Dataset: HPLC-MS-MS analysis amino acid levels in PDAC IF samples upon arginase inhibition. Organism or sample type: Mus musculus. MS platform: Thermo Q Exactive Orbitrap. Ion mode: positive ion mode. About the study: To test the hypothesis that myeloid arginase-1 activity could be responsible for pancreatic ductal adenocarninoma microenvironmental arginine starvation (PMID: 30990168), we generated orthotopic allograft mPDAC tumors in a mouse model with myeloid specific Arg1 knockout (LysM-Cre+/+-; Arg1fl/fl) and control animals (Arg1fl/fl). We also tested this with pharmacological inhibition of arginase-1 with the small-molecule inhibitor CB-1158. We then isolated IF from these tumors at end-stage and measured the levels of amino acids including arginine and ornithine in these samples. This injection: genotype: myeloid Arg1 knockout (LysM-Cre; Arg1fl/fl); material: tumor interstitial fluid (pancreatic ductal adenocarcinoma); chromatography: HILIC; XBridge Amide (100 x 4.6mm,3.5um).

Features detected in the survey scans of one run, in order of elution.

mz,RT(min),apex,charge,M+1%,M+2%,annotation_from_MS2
217.104,5.60,1.1e6,1,8,-,
463.125,5.60,9.5e5,1,18,15,
396.310,5.60,9.4e5,1,24,-,
483.222,5.60,9.3e5,1,22,-,
123.055,5.62,6.9e7,1,7,-,
227.175,5.62,2.0e7,1,13,1,
83.060,5.62,1.3e7,-,-,-,
372.310,5.62,3.9e6,1,21,3,
285.228,5.65,1.3e7,1,14,1,
265.131,5.65,5.4e6,1,12,6,
249.157,5.65,3.7e6,1,11,-,
329.316,5.65,1.2e6,1,18,-,
83.060,5.67,1.2e7,-,-,-,
81.045,5.67,4.3e6,-,-,-,
189.052,5.67,4.2e6,1,6,6,
151.096,5.67,2.5e6,1,7,-,
480.344,5.67,2.4e6,1,29,4,
173.078,5.67,2.3e6,1,6,-,
370.295,5.67,1.5e6,1,21,-,C21H40NO4+
168.123,5.67,1.1e6,1,6,-,
132.102,5.69,2.1e6,-,-,-,
90.055,5.69,9.1e5,-,-,-,
466.329,5.72,2.2e6,1,26,4,
398.312,5.79,3.3e6,1,20,2,
340.259,5.79,2.7e6,1,18,-,C18H34N3O3+
362.241,5.79,2.0e6,1,18,2,
378.215,5.79,1.6e6,1,20,6,
464.313,5.81,1.3e6,1,22,-,
136.940,5.84,2.0e6,-,-,-,
81.045,5.89,3.7e6,-,-,-,
438.297,5.91,4.7e6,1,22,3,LPE O-16:1; C21H44NO6P [M+H]+
353.232,5.91,1.9e6,1,21,3,
344.279,5.91,1.2e6,1,20,-,
496.339,5.96,3.8e7,1,24,3,LPC 16:0; C24H50NO7P [M+H]+
212.118,5.96,1.7e6,1,13,-,
482.360,5.98,8.0e6,1,26,4,LPC O-16:0; C24H52NO6P [M+H]+
301.285,6.01,5.0e6,1,19,1,
482.324,6.01,2.6e6,1,22,4,
132.102,6.01,2.0e6,-,-,-,
494.324,6.01,1.2e6,1,26,-,
83.060,6.03,1.3e7,-,-,-,
81.045,6.03,4.0e6,-,-,-,
300.199,6.03,8.9e5,1,15,4,
416.337,6.03,8.7e5,1,28,4,
475.325,6.06,2.0e7,1,27,4,
453.343,6.06,1.2e7,1,26,4,C24H45N4O4+
491.299,6.06,8.7e6,1,26,6,
470.370,6.06,2.2e6,1,26,3,
105.042,6.06,1.3e6,-,-,-,
454.293,6.06,1.2e6,1,22,-,
468.308,6.06,8.8e5,1,23,-,
130.159,6.08,8.6e6,1,9,-,
316.248,6.13,1.2e6,1,18,-,C17H34NO4+
228.175,6.15,2.3e6,1,15,3,
388.305,6.15,1.2e6,1,21,-,
386.290,6.15,1.1e6,1,20,-,
480.277,6.15,8.9e5,1,26,-,
314.232,6.18,1.5e6,1,17,-,
384.274,6.18,1.1e6,1,22,-,
192.159,6.20,2.0e6,1,9,-,Triisopropanolamine; C9H21NO3 [M+H]+
387.214,6.20,1.5e6,-,-,-,
445.267,6.20,1.5e6,-,-,-,
358.258,6.23,8.7e5,1,18,-,
310.201,6.25,3.4e6,1,18,2,
153.066,6.25,1.7e6,1,6,-,
331.151,6.25,1.3e6,1,14,-,
389.204,6.25,1.1e6,1,13,-,
288.217,6.27,1.4e6,-,-,-,
83.060,6.30,1.0e7,-,-,-,
208.154,6.30,1.6e6,1,8,-,
479.806,6.30,8.2e5,2,46,-,
467.180,6.32,1.1e8,1,18,3,
484.206,6.32,2.6e7,1,18,3,C16H40NO11P2+
489.162,6.32,1.0e7,1,17,3,C16H36NaO11P2+
353.232,6.34,8.9e5,1,19,-,
222.055,6.37,1.5e6,1,11,-,
165.051,6.42,8.1e5,1,10,12,
136.940,6.44,2.9e6,1,2,13,
146.165,6.44,2.6e6,-,-,-,
120.966,6.44,1.5e6,1,2,6,
187.144,6.44,8.5e5,1,9,-,
104.992,6.44,8.4e5,-,-,-,
241.049,6.44,8.1e5,1,8,-,
171.149,6.46,9.2e7,1,10,-,C9H19N2O+
64.016,6.46,2.2e6,-,-,-,
132.102,6.46,2.1e6,-,-,-,
105.042,6.46,1.7e6,-,-,-,
183.053,6.46,1.4e6,-,-,-,
426.321,6.46,1.2e6,1,22,3,
203.150,6.46,1.1e6,1,8,-,
61.040,6.49,2.8e6,-,-,-,
81.045,6.51,2.3e6,-,-,-,
154.097,6.51,9.8e5,1,6,-,
61.040,6.56,8.6e6,1,1,-,
200.034,6.56,3.1e6,1,5,1,
247.166,6.56,2.0e6,-,-,-,
202.180,6.56,1.8e6,1,10,-,
164.935,6.56,1.5e6,1,3,12,
219.040,6.56,1.4e6,1,9,-,
121.040,6.56,1.1e6,-,-,-,
102.066,6.58,1.8e6,1,3,-,
260.186,6.58,1.8e6,1,12,-,
148.961,6.58,1.2e6,-,-,-,
61.040,6.61,9.7e6,1,1,-,
175.002,6.81,5.8e6,-,-,-,
241.049,6.81,1.3e6,1,9,-,
165.051,6.81,1.0e6,1,10,13,
203.223,6.83,7.4e6,1,9,1,
146.165,6.83,4.7e6,1,8,-,spermidine; C7H19N3 [M+H]+
215.223,6.83,3.0e6,1,10,-,C11H27N4+
120.966,6.83,2.3e6,1,2,7,
174.149,6.83,1.8e6,1,9,-,
200.023,6.83,1.2e6,1,7,-,
222.005,6.83,1.0e6,1,7,-,
137.046,6.85,8.4e7,1,6,-,
83.060,6.85,6.0e6,-,-,-,
152.022,6.85,2.7e6,1,5,7,
268.104,6.85,1.7e6,1,10,-,
222.055,6.85,1.3e6,1,8,-,
218.943,6.85,9.7e5,1,4,14,
122.081,6.85,8.6e5,-,-,-,
175.002,6.87,1.8e7,1,5,7,
114.066,6.87,1.3e7,1,7,-,
159.028,6.87,7.8e6,1,4,2,
181.028,6.87,6.1e6,-,-,-,
64.016,6.87,2.8e6,1,3,-,
136.048,6.87,2.0e6,1,9,57,
105.042,6.87,1.9e6,-,-,-,
104.992,6.87,1.7e6,1,2,-,
196.983,6.87,9.6e5,-,-,-,
172.119,6.90,7.9e6,1,5,-,
112.896,6.90,1.3e6,-,-,-,
154.072,6.90,9.0e5,1,8,-,
114.066,6.92,2.0e7,1,5,-,
246.170,6.92,1.6e7,1,12,1,
83.060,6.92,6.0e6,-,-,-,
142.086,6.92,5.0e6,1,8,-,
200.139,6.92,4.9e6,1,8,-,
139.050,6.92,1.5e6,1,5,-,
227.125,6.92,1.5e6,-,-,-,
96.922,6.92,8.0e5,-,-,-,
195.099,6.95,9.1e6,1,7,-,
250.104,6.95,4.5e6,1,8,-,
273.084,6.95,2.5e6,1,8,-,
194.117,6.95,1.0e6,-,-,-,
302.196,6.95,8.9e5,1,18,-,
124.087,6.95,8.2e5,1,7,-,
153.090,6.95,8.0e5,-,-,-,
136.112,7.02,8.6e5,1,8,-,
150.112,7.07,3.2e6,1,6,-,
158.154,7.15,1.6e6,1,8,-,
232.154,7.20,2.9e7,1,12,1,C11H22NO4+
134.027,7.22,2.0e6,1,5,4,
137.046,7.25,2.5e7,1,5,-,
269.088,7.25,1.2e7,1,9,-,
160.133,7.25,1.1e7,1,8,-,
276.180,7.25,1.1e6,1,13,-,
327.141,7.27,1.2e7,1,12,-,
307.043,7.27,1.2e7,1,10,6,
83.060,7.27,5.9e6,-,-,-,
199.180,7.27,3.2e6,1,10,-,
291.070,7.27,2.2e6,1,10,-,
247.166,7.27,1.5e6,1,12,-,
117.113,7.27,1.2e6,-,-,-,
153.090,7.27,1.2e6,1,5,-,
473.177,7.27,9.8e5,1,27,-,
218.186,7.27,8.3e5,-,-,-,
205.097,7.29,4.7e7,1,12,1,Tryptophan; C11H12N2O2 [M+H]+
188.070,7.29,1.4e7,1,11,1,
166.086,7.32,1.4e8,1,10,-,C9H12NO2+
176.113,7.32,1.2e8,1,0,-,
120.081,7.32,2.0e7,1,11,-,
129.105,7.32,2.0e7,-,-,-,
175.110,7.32,9.2e6,-,-,-,
128.101,7.32,1.4e6,-,-,-,
81.045,7.32,1.4e6,-,-,-,
185.165,7.34,1.1e7,1,10,-,
83.060,7.34,5.6e6,-,-,-,
220.118,7.34,3.6e6,1,9,-,
229.154,7.34,1.1e6,1,14,-,
242.100,7.34,9.9e5,-,-,-,
258.073,7.34,8.0e5,1,10,-,
86.096,7.36,1.4e7,1,5,-,
79.990,7.36,1.9e6,-,-,-,
166.080,7.36,8.3e5,-,-,-,
176.107,7.36,8.2e5,-,-,-,
132.107,7.39,1.5e6,-,-,-,
132.097,7.39,1.4e6,-,-,-,
118.086,7.39,1.3e6,-,-,-,C5H12NO2+
209.092,7.39,1.1e6,1,14,-,
133.099,7.39,8.0e5,-,-,-,
132.102,7.41,2.4e8,1,7,-,
139.119,7.41,1.3e8,1,0,-,
92.110,7.41,6.2e6,-,-,-,
138.116,7.41,5.4e6,-,-,-,
173.128,7.41,1.5e6,1,8,-,
374.193,7.41,1.2e6,1,19,-,
243.099,7.46,1.5e7,1,7,1,
265.081,7.46,3.7e6,1,8,-,
281.055,7.46,3.1e6,1,8,8,
